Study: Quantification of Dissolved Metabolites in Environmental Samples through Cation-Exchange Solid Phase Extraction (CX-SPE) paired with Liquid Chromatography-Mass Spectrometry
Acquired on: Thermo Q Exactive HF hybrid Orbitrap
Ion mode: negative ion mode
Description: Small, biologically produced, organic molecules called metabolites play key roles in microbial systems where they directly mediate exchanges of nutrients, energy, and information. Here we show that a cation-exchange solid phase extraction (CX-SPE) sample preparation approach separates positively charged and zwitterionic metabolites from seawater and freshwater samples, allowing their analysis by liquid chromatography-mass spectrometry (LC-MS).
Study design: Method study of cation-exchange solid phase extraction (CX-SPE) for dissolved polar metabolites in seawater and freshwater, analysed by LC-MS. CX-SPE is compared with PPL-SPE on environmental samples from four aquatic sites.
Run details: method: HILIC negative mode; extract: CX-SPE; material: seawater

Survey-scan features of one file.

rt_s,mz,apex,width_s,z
262,172.070,4.0e4,15,-
262,146.046,3.8e4,7,-
262,326.188,3.7e4,21,-
262,265.157,3.6e4,21,-
263,122.035,2.4e5,10,-
263,90.009,2.2e5,6,-
263,175.062,2.1e5,5,-
263,144.056,1.9e5,6,-
263,172.062,1.8e5,6,-
263,189.078,1.8e5,5,-
263,162.067,1.7e5,6,-
263,202.073,1.4e5,9,-
263,162.078,1.4e5,5,-
263,161.082,1.3e5,5,-
263,119.060,1.2e5,6,-
263,210.078,9.8e4,8,-
263,156.056,8.7e4,11,-
263,133.059,7.1e4,6,-
263,165.981,6.3e4,8,-
263,115.029,6.2e4,7,-
263,199.073,6.1e4,8,-
263,176.057,3.6e4,6,-
264,116.024,2.0e5,6,-
264,201.077,9.7e4,10,-
264,139.998,8.4e4,12,-
264,203.093,8.2e4,9,-
264,155.035,6.5e4,8,-
264,227.105,6.2e4,9,-
264,151.051,4.4e4,9,-
264,61.115,1.6e5,18,-
265,241.218,4.6e4,65,-
265,139.975,3.6e4,9,-
266,171.831,4.8e4,54,-
266,149.083,4.1e4,35,-
266,392.997,3.6e4,25,-
267,173.957,1.1e5,94,-
267,117.928,3.7e4,11,-
268,84.019,8.1e4,7,-
268,94.996,4.8e4,78,-
268,93.028,4.0e4,7,-
